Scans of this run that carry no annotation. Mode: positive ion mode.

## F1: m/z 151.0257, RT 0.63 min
TOP (above 50% of base peak) at m/z 110.009, 68.981.
HIGH (15-50%) at m/z 128.020, 96.987, 86.993, 82.014, 69.983, 66.018.
MID (4-15%) at m/z 130.018, 129.025, 100.023, 88.990, 84.011, 83.012, 70.978, 67.021.

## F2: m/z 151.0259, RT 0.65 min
TOP (above 50% of base peak) at m/z 110.007, 68.982.
HIGH (15-50%) at m/z 128.019, 86.992, 82.014, 66.019.
MID (4-15%) at m/z 129.019, 112.008, 111.011, 105.002, 96.986, 88.993, 87.995, 70.980, 69.984, 68.017.

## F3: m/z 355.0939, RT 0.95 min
TOP (above 50% of base peak) at m/z 163.039.
MID (4-15%) at m/z 196.171, 164.041, 145.027, 139.035, 135.042.

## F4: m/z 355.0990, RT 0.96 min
TOP (above 50% of base peak) at m/z 163.038.
MID (4-15%) at m/z 282.180, 251.068, 201.080, 196.167, 164.041, 145.030.

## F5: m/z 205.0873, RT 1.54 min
TOP (above 50% of base peak) at m/z 146.061, 118.066.
HIGH (15-50%) at m/z 170.061, 144.079, 143.070, 132.081.
MID (4-15%) at m/z 188.069, 159.090, 147.068, 142.064, 131.071, 130.067, 117.062, 115.053, 91.054.

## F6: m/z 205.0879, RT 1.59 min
TOP (above 50% of base peak) at m/z 146.059, 118.064.
HIGH (15-50%) at m/z 170.058, 144.079, 143.073, 132.080, 115.055.
MID (4-15%) at m/z 188.069, 160.093, 159.090, 147.062, 145.080, 142.066, 133.084, 130.064, 119.067, 117.065, 91.056.

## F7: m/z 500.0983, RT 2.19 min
TOP (above 50% of base peak) at m/z 137.059.
MID (4-15%) at m/z 267.097, 266.086, 249.128, 249.063, 186.064, 145.051, 138.060, 128.044, 127.042, 108.040, 105.016.

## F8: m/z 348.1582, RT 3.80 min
TOP (above 50% of base peak) at m/z 195.102.
HIGH (15-50%) at m/z 177.088, 159.080, 149.096, 131.083.
MID (4-15%) at m/z 277.110, 232.092, 231.147, 231.103, 196.108, 191.104, 178.094, 165.094, 160.088, 135.078, 125.072, 123.043, 97.031, 95.043, 85.063.

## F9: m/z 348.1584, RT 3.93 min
TOP (above 50% of base peak) at m/z 195.101, 177.092.
HIGH (15-50%) at m/z 196.106, 159.083, 149.095, 85.063.
MID (4-15%) at m/z 277.106, 267.128, 260.087, 237.112, 235.110, 231.091, 213.088, 185.105, 178.106, 155.061, 133.097, 131.086, 121.098, 105.076, 97.063, 95.051.

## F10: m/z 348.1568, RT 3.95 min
TOP (above 50% of base peak) at m/z 195.100.
HIGH (15-50%) at m/z 177.093, 159.081, 149.095, 85.064.
MID (4-15%) at m/z 277.101, 253.142, 242.080, 237.123, 235.097, 225.105, 196.100, 183.084, 179.068, 150.096, 137.060, 133.103, 131.081, 93.066, 81.073.

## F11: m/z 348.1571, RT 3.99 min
TOP (above 50% of base peak) at m/z 195.102.
HIGH (15-50%) at m/z 196.104, 177.091, 149.094, 85.065.
MID (4-15%) at m/z 295.110, 277.189, 277.109, 237.115, 235.103, 231.102, 189.101, 178.092, 165.094, 159.082, 133.101, 131.089, 121.102, 119.060, 97.030, 95.048, 93.069.

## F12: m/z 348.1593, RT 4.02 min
TOP (above 50% of base peak) at m/z 195.101.
HIGH (15-50%) at m/z 277.105, 177.091, 159.082.
MID (4-15%) at m/z 259.099, 253.109, 249.123, 237.110, 235.091, 213.093, 196.107, 183.069, 178.092, 161.096, 160.085, 149.099, 137.051, 135.083, 133.098, 131.087, 85.064, 83.045.

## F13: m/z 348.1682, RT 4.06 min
TOP (above 50% of base peak) at m/z 195.103.
HIGH (15-50%) at m/z 277.104, 177.093, 159.081, 85.063.
MID (4-15%) at m/z 295.115, 260.093, 259.099, 249.114, 235.095, 231.115, 196.108, 183.069, 178.094, 177.041, 160.079, 149.101, 133.099, 131.082, 111.049, 107.083, 97.029.

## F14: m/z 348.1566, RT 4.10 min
TOP (above 50% of base peak) at m/z 195.100, 177.092.
HIGH (15-50%) at m/z 159.083, 85.066.
MID (4-15%) at m/z 277.107, 237.112, 235.093, 231.103, 207.099, 196.105, 178.096, 149.098, 133.099, 131.083, 115.042, 111.042, 95.046, 81.067.

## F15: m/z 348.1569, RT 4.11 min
TOP (above 50% of base peak) at m/z 195.102, 177.091.
HIGH (15-50%) at m/z 196.103, 159.079, 85.064.
MID (4-15%) at m/z 277.112, 259.094, 237.107, 235.097, 231.100, 220.101, 213.090, 191.099, 183.068, 178.091, 165.088, 149.097, 147.080, 133.100, 131.085, 105.073, 97.028.

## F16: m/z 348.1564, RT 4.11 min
TOP (above 50% of base peak) at m/z 195.101, 177.091.
MID (4-15%) at m/z 295.111, 277.103, 253.108, 237.115, 235.095, 231.096, 219.102, 196.102, 178.097, 159.080, 149.094, 131.085, 85.065.

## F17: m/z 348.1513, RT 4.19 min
TOP (above 50% of base peak) at m/z 195.103.
HIGH (15-50%) at m/z 177.092, 159.080, 85.065.
MID (4-15%) at m/z 277.135, 277.101, 253.105, 241.087, 237.112, 235.088, 231.143, 231.102, 213.102, 196.103, 189.088, 178.094, 149.096, 137.058, 133.100, 131.082, 95.047, 81.072.

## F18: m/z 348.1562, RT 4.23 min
TOP (above 50% of base peak) at m/z 195.100, 177.092.
HIGH (15-50%) at m/z 159.078, 149.096, 85.063.
MID (4-15%) at m/z 277.156, 277.107, 259.100, 253.101, 237.115, 235.094, 231.100, 219.100, 213.092, 196.105, 178.096, 165.051, 147.077, 133.101, 131.083, 97.031, 95.046.

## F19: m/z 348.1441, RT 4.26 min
TOP (above 50% of base peak) at m/z 195.101.
HIGH (15-50%) at m/z 177.092, 159.081, 149.093.
MID (4-15%) at m/z 277.107, 253.109, 237.107, 235.093, 231.102, 207.097, 196.107, 189.090, 131.086, 105.070, 97.064, 85.063.

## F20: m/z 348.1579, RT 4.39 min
TOP (above 50% of base peak) at m/z 195.102.
HIGH (15-50%) at m/z 277.105, 177.091, 159.079, 149.096.
MID (4-15%) at m/z 253.113, 237.122, 235.099, 231.100, 213.090, 196.104, 189.096, 185.098, 178.092, 161.097, 150.098, 137.057, 133.102, 131.085, 119.081, 97.031, 85.066.

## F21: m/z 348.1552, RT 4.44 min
TOP (above 50% of base peak) at m/z 195.102, 177.090.
HIGH (15-50%) at m/z 277.106, 237.112, 235.096, 159.083, 149.095, 85.063.
MID (4-15%) at m/z 249.123, 232.101, 231.104, 213.094, 196.104, 183.065, 166.089, 165.084, 131.083, 121.100, 119.085, 107.087, 95.050, 93.069.

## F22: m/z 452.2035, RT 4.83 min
TOP (above 50% of base peak) at m/z 149.095.
HIGH (15-50%) at m/z 241.146, 150.099.
MID (4-15%) at m/z 325.124, 242.149, 223.129, 141.021, 129.107, 127.057.

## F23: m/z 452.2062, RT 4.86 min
TOP (above 50% of base peak) at m/z 149.096.
HIGH (15-50%) at m/z 241.146.
MID (4-15%) at m/z 325.132, 241.266, 236.087, 223.147, 211.125, 177.037, 167.103, 159.090, 150.098, 141.017, 93.064, 81.071.

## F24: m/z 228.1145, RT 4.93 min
TOP (above 50% of base peak) at m/z 147.080, 119.085, 97.029.
HIGH (15-50%) at m/z 193.086, 175.076, 165.092, 109.101, 97.064, 95.050, 91.054.
MID (4-15%) at m/z 151.074, 148.080, 137.096, 133.063, 131.085, 121.102, 105.067, 99.042, 98.031, 96.056, 95.087, 92.060.

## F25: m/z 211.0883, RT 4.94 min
TOP (above 50% of base peak) at m/z 147.078, 119.087, 97.028, 91.056.
HIGH (15-50%) at m/z 109.100, 105.070, 97.064.
MID (4-15%) at m/z 175.078, 152.081, 148.082, 137.101, 129.070, 121.065, 120.090, 117.070, 96.074, 95.086, 95.050, 93.094, 93.069, 79.054, 69.033.

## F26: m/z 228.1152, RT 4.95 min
TOP (above 50% of base peak) at m/z 147.082, 119.085, 97.028.
HIGH (15-50%) at m/z 193.085, 175.075, 165.091, 109.101, 97.065, 95.049, 91.054.
MID (4-15%) at m/z 194.088, 176.074, 166.094, 137.096, 131.083, 120.090, 105.070, 99.045, 98.030, 95.086, 93.070, 69.033.

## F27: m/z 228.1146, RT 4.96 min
TOP (above 50% of base peak) at m/z 147.080, 119.085, 97.029.
HIGH (15-50%) at m/z 193.086, 175.076, 165.090, 109.102, 97.064, 95.050, 91.054.
MID (4-15%) at m/z 194.085, 176.079, 151.076, 148.083, 137.096, 131.088, 121.100, 105.069, 96.053, 93.069, 69.034, 67.054.

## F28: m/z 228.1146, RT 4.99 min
TOP (above 50% of base peak) at m/z 147.080, 119.085, 97.029.
HIGH (15-50%) at m/z 193.086, 175.077, 165.090, 109.100, 97.064, 95.049, 91.054.
MID (4-15%) at m/z 194.090, 148.082, 137.099, 133.065, 131.084, 129.069, 121.099, 105.070, 99.046, 96.054, 95.086, 93.070.

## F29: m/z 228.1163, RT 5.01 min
TOP (above 50% of base peak) at m/z 147.081, 119.085, 97.029.
HIGH (15-50%) at m/z 193.087, 175.076, 165.089, 109.101, 97.064, 95.048, 91.054.
MID (4-15%) at m/z 194.094, 176.079, 148.082, 137.094, 131.085, 121.100, 105.071, 99.046, 98.033, 96.058, 95.084, 93.069.

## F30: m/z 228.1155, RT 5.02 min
TOP (above 50% of base peak) at m/z 175.076, 147.081, 119.085, 97.029.
HIGH (15-50%) at m/z 193.086, 165.091, 109.101, 97.065, 95.049, 91.055.
MID (4-15%) at m/z 166.095, 148.083, 137.097, 133.065, 121.100, 116.060, 105.069, 99.045, 98.032, 96.057, 95.084, 93.069.

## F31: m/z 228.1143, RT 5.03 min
TOP (above 50% of base peak) at m/z 175.075, 147.080, 97.028.
HIGH (15-50%) at m/z 193.086, 165.091, 119.086, 109.102, 97.063, 95.048, 91.055.
MID (4-15%) at m/z 194.087, 148.084, 137.095, 131.086, 121.103, 120.093, 105.069, 99.046, 98.033, 96.055, 93.069, 67.052.

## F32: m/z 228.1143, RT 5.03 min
TOP (above 50% of base peak) at m/z 147.080, 119.085, 97.028.
HIGH (15-50%) at m/z 193.085, 175.075, 165.091, 109.100, 97.065, 95.050, 91.054.
MID (4-15%) at m/z 194.091, 148.085, 137.095, 131.080, 120.089, 105.070, 99.043, 96.057, 95.083, 93.071, 69.035, 67.053.

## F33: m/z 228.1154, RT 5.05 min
TOP (above 50% of base peak) at m/z 147.079, 97.028.
HIGH (15-50%) at m/z 193.084, 175.074, 165.088, 119.084, 109.102, 97.065, 95.050, 91.054.
MID (4-15%) at m/z 194.086, 166.097, 148.085, 137.094, 131.085, 121.101, 120.090, 105.069, 99.042, 95.083, 93.070, 69.033.

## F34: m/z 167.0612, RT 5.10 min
TOP (above 50% of base peak) at m/z 99.044, 95.013, 93.070, 91.054, 81.032, 77.037, 71.049.
HIGH (15-50%) at m/z 121.064, 107.049, 103.055, 85.027, 79.052.
MID (4-15%) at m/z 150.064, 149.058, 133.092, 105.047, 96.016, 92.060, 82.035, 78.042, 67.058, 65.036.

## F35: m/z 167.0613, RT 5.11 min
TOP (above 50% of base peak) at m/z 99.044, 95.013, 93.070, 91.054, 81.034, 77.038, 71.048.
HIGH (15-50%) at m/z 149.055, 107.049, 103.054, 79.053.
MID (4-15%) at m/z 149.140, 121.064, 119.050, 105.045, 102.049, 94.073, 93.033, 85.029, 82.042, 67.016, 53.039.

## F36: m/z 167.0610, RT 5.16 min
TOP (above 50% of base peak) at m/z 99.044, 95.012, 91.055, 81.033, 77.038, 71.048.
HIGH (15-50%) at m/z 149.058, 121.065, 103.054, 93.070, 85.031, 79.052.
MID (4-15%) at m/z 107.047, 105.045, 95.049, 93.032, 92.061, 78.043, 67.055, 67.024, 66.039, 65.036.

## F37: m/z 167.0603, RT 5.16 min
TOP (above 50% of base peak) at m/z 99.044, 95.013, 93.070, 91.053, 81.034, 77.038, 71.050.
HIGH (15-50%) at m/z 149.058, 121.065, 107.048, 103.053, 85.027, 79.054.
MID (4-15%) at m/z 106.045, 105.067, 105.043, 100.046, 96.016, 93.036, 92.061, 82.037, 78.043.

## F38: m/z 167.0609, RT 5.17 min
TOP (above 50% of base peak) at m/z 99.044, 95.013, 93.070, 91.054, 81.033, 77.038, 71.049.
HIGH (15-50%) at m/z 149.058, 121.064, 107.049, 103.054, 79.054.
MID (4-15%) at m/z 131.049, 109.062, 105.048, 96.016, 95.048, 93.035, 92.057, 85.028, 78.042, 72.053.

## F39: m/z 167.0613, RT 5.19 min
TOP (above 50% of base peak) at m/z 99.044, 95.013, 93.070, 91.054, 81.034, 77.038, 71.049.
HIGH (15-50%) at m/z 121.065, 107.050, 103.053, 85.027, 79.054.
MID (4-15%) at m/z 149.058, 105.045, 104.057, 100.046, 96.013, 95.043, 93.038, 92.057, 82.036, 78.042.

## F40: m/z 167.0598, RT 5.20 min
TOP (above 50% of base peak) at m/z 99.045, 95.013, 91.054, 81.034, 77.038, 71.049.
HIGH (15-50%) at m/z 149.060, 121.066, 103.053, 93.070, 85.028, 79.055.
MID (4-15%) at m/z 150.064, 131.055, 122.079, 118.066, 107.052, 105.043, 96.018, 95.049, 82.036, 78.045.

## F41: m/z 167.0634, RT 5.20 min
TOP (above 50% of base peak) at m/z 99.044, 95.013, 93.069, 91.054, 81.032, 77.038, 71.049.
HIGH (15-50%) at m/z 121.065, 107.052, 103.054, 79.052.
MID (4-15%) at m/z 149.059, 105.047, 102.040, 100.045, 96.015, 95.051, 94.073, 92.058, 85.026, 72.051, 53.043.

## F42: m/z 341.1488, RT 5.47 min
TOP (above 50% of base peak) at m/z 167.107, 139.039, 111.043.
HIGH (15-50%) at m/z 149.095, 121.103, 93.070, 93.033, 83.049, 67.054.
MID (4-15%) at m/z 177.086, 157.054, 150.100, 140.043, 139.111, 125.058, 123.121, 121.029, 112.047, 95.088, 95.050, 81.070, 65.037.

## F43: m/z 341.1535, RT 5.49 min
TOP (above 50% of base peak) at m/z 139.040, 111.044.
HIGH (15-50%) at m/z 167.106, 149.099, 125.058, 121.101, 95.048, 83.049, 81.068, 67.054.
MID (4-15%) at m/z 195.103, 177.086, 157.047, 140.041, 139.109, 123.114, 121.032, 97.072, 95.085, 93.069, 93.033, 79.056.

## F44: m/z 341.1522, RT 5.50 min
TOP (above 50% of base peak) at m/z 139.038, 111.043.
HIGH (15-50%) at m/z 167.106, 149.097, 121.101, 67.053.
MID (4-15%) at m/z 157.049, 150.101, 140.042, 139.112, 125.061, 122.106, 121.027, 112.048, 95.091, 95.054, 93.069, 93.032, 83.049, 81.070, 79.051.

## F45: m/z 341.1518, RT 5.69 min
TOP (above 50% of base peak) at m/z 139.038, 111.044.
HIGH (15-50%) at m/z 167.106, 149.096, 125.059, 121.102.
MID (4-15%) at m/z 157.050, 150.098, 140.041, 139.112, 123.117, 121.028, 112.047, 95.086, 95.049, 93.069, 93.033, 83.050, 81.071, 67.054.

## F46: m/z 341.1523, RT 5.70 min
TOP (above 50% of base peak) at m/z 139.038, 111.044.
HIGH (15-50%) at m/z 167.106, 149.095, 125.059, 121.101, 83.050, 67.054.
MID (4-15%) at m/z 168.111, 157.050, 140.040, 139.110, 112.047, 95.086, 95.050, 93.069, 93.034, 81.070, 79.053, 65.037.

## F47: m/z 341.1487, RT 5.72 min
TOP (above 50% of base peak) at m/z 139.038, 111.044.
HIGH (15-50%) at m/z 167.106, 149.095, 125.060, 121.101, 83.049, 81.069, 67.053.
MID (4-15%) at m/z 168.110, 157.050, 140.040, 139.111, 121.030, 95.085, 95.048, 93.070, 93.034.

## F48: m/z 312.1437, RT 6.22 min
TOP (above 50% of base peak) at m/z 167.072, 125.058.
MID (4-15%) at m/z 259.082, 241.078, 231.112, 219.099, 215.094, 213.089, 199.090, 185.094, 179.074, 177.090, 173.061, 168.070, 137.051, 135.083, 126.061, 121.064, 107.054, 105.067, 97.026, 79.052.

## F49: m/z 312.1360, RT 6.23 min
TOP (above 50% of base peak) at m/z 167.070.
HIGH (15-50%) at m/z 125.059, 97.026.
MID (4-15%) at m/z 279.159, 257.074, 241.081, 234.147, 215.056, 213.084, 173.096, 168.074, 161.068, 151.070, 149.102, 149.060, 147.080, 141.070, 135.082, 126.062, 121.062, 93.070, 69.032.

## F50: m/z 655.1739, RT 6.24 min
TOP (above 50% of base peak) at m/z 347.076.
HIGH (15-50%) at m/z 348.076.
MID (4-15%) at m/z 509.131, 314.174, 85.025.

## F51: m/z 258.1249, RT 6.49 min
TOP (above 50% of base peak) at m/z 127.039, 99.044.
HIGH (15-50%) at m/z 135.085.
MID (4-15%) at m/z 191.072, 163.105, 163.074, 153.031, 149.057, 128.043, 123.050, 111.044, 107.085, 100.050, 99.106, 95.011, 91.061, 69.035.

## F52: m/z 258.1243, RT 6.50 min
TOP (above 50% of base peak) at m/z 127.039.
HIGH (15-50%) at m/z 191.069, 149.058, 111.043, 99.046.
MID (4-15%) at m/z 190.955, 182.062, 175.096, 165.068, 163.076, 145.070, 135.081, 122.107, 107.086, 100.051.

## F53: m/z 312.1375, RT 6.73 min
TOP (above 50% of base peak) at m/z 259.096.
HIGH (15-50%) at m/z 277.102, 241.084, 231.100, 213.093, 193.086, 181.051, 167.070, 165.093, 147.077, 119.084, 97.028.
MID (4-15%) at m/z 260.103, 203.103, 197.103, 195.083, 185.100, 175.078, 157.101, 137.058, 121.097, 91.054.

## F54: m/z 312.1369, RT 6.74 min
TOP (above 50% of base peak) at m/z 259.097.
HIGH (15-50%) at m/z 277.110, 260.098, 241.087, 213.089, 193.092, 185.093, 181.050, 175.075, 167.071, 165.089, 147.079, 119.083, 97.029, 91.053.
MID (4-15%) at m/z 231.099, 221.116, 203.108, 195.076, 137.057, 95.053, 93.070.

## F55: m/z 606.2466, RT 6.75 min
TOP (above 50% of base peak) at m/z 312.142, 295.116, 277.105.
HIGH (15-50%) at m/z 278.113.
MID (4-15%) at m/z 313.154, 296.124, 279.116.

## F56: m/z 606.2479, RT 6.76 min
TOP (above 50% of base peak) at m/z 312.143, 295.118, 277.106.
HIGH (15-50%) at m/z 278.109.
MID (4-15%) at m/z 313.149, 296.120, 259.089.

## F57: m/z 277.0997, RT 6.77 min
TOP (above 50% of base peak) at m/z 147.082, 119.082, 97.029, 95.013, 91.054.
HIGH (15-50%) at m/z 259.101, 213.090, 203.106, 195.076, 185.095, 175.075, 165.090, 148.081, 142.076, 137.062, 135.044, 133.063, 129.068, 128.062, 111.008, 109.099, 105.069.

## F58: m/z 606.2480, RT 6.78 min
TOP (above 50% of base peak) at m/z 312.142, 295.117, 277.108.
HIGH (15-50%) at m/z 313.142, 278.108.
MID (4-15%) at m/z 296.119, 293.097.

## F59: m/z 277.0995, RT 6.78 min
TOP (above 50% of base peak) at m/z 147.079, 119.085, 111.008, 97.029, 95.013, 91.054.
HIGH (15-50%) at m/z 259.099, 241.083, 213.089, 195.081, 185.100, 175.073, 167.076, 165.091, 137.057, 133.066, 129.069, 121.062, 113.023, 109.102, 105.068, 93.069.

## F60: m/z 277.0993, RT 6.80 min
TOP (above 50% of base peak) at m/z 147.081, 119.086, 97.028, 95.013, 91.054.
HIGH (15-50%) at m/z 259.097, 231.104, 213.090, 203.106, 185.096, 175.075, 165.087, 137.058, 133.065, 121.063, 113.023, 111.006, 109.101, 105.071, 95.082, 95.050, 81.070.

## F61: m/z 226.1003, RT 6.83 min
TOP (above 50% of base peak) at m/z 191.068, 135.079.
HIGH (15-50%) at m/z 163.075, 135.044, 121.065, 107.086, 93.068.
MID (4-15%) at m/z 192.069, 164.077, 150.073, 149.059, 147.080, 145.070, 136.114, 136.086, 118.936, 117.075, 108.089, 91.057, 79.052, 77.038.

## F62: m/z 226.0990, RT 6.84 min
TOP (above 50% of base peak) at m/z 191.069, 135.080, 107.085.
HIGH (15-50%) at m/z 163.076, 121.066, 93.069.
MID (4-15%) at m/z 192.077, 176.043, 164.075, 149.061, 147.040, 145.065, 136.085, 135.042, 123.045, 119.086, 117.073, 105.069, 97.032, 91.054, 79.055.

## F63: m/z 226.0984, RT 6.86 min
TOP (above 50% of base peak) at m/z 135.078, 107.084.
HIGH (15-50%) at m/z 191.070, 163.074, 149.061, 145.062, 121.062, 117.067, 91.054.
MID (4-15%) at m/z 192.080, 173.063, 146.069, 136.082, 125.071, 115.052, 108.088, 105.069, 93.068, 79.056.

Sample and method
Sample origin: Eremophila recurva
Acquired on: micrOTOF-Q II
Preparation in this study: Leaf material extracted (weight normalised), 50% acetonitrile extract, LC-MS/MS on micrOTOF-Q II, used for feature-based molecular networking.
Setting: eremean
Phylogenetic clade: h10
Material: leaf extract
Study: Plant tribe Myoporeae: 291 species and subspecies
